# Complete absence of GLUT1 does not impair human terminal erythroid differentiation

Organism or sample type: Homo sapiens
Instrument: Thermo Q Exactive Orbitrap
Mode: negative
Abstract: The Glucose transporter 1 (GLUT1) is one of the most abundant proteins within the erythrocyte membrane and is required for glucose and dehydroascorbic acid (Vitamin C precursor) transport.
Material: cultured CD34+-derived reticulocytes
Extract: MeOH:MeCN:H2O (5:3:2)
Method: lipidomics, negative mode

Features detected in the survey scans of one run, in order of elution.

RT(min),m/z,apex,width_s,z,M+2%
0.16,141.0536,1.0e4,3,-,-
0.16,146.0348,9.3e3,8,-,-
0.17,257.1401,9.4e3,2,-,-
0.18,211.9188,1.1e4,9,-,-
0.18,197.0817,1.0e4,4,-,-
0.18,271.1664,9.8e3,6,-,-
0.18,245.1039,9.5e3,8,-,-
0.18,225.1492,1.3e4,4,-,-
0.18,218.9987,9.7e3,3,-,-
0.18,180.9227,9.6e3,2,-,-
0.18,224.1288,7.9e3,3,-,-
0.28,373.0244,2.0e5,8,-,-
0.30,588.9812,2.0e5,4,-,-
0.30,260.9757,2.0e5,7,-,-
0.30,518.9485,2.0e5,5,-,-
0.30,508.8803,2.0e5,5,-,-
0.30,568.8367,1.7e5,5,-,-
0.30,510.8768,1.5e5,6,-,-
0.32,360.9896,2.1e5,5,-,-
0.32,227.1008,2.1e5,8,-,-
0.32,338.9688,1.7e5,6,-,-
0.32,598.8713,1.5e5,4,-,-
0.32,455.0274,1.3e5,4,-,-
0.34,263.0125,1.8e5,5,-,-
0.34,336.9454,1.4e5,4,-,-
0.34,360.9711,1.3e5,9,-,-
0.34,352.9192,1.2e5,4,-,-
0.36,243.1600,9.4e4,3,-,-
0.37,313.1196,2.1e5,6,-,-
0.37,199.1333,1.6e5,3,-,-
0.37,162.0478,7.2e4,15,-,-
0.37,543.9444,5.9e4,7,-,-
0.37,382.8485,4.4e4,3,-,-
0.39,343.1056,8.3e4,5,-,-
0.39,246.9393,8.1e4,14,-,-
0.39,315.0989,5.9e4,3,-,-
0.39,252.8399,5.8e4,3,-,-
0.39,270.0031,4.8e4,11,-,-
0.39,365.0315,4.6e4,9,-,-
0.39,662.1021,3.6e4,10,-,-
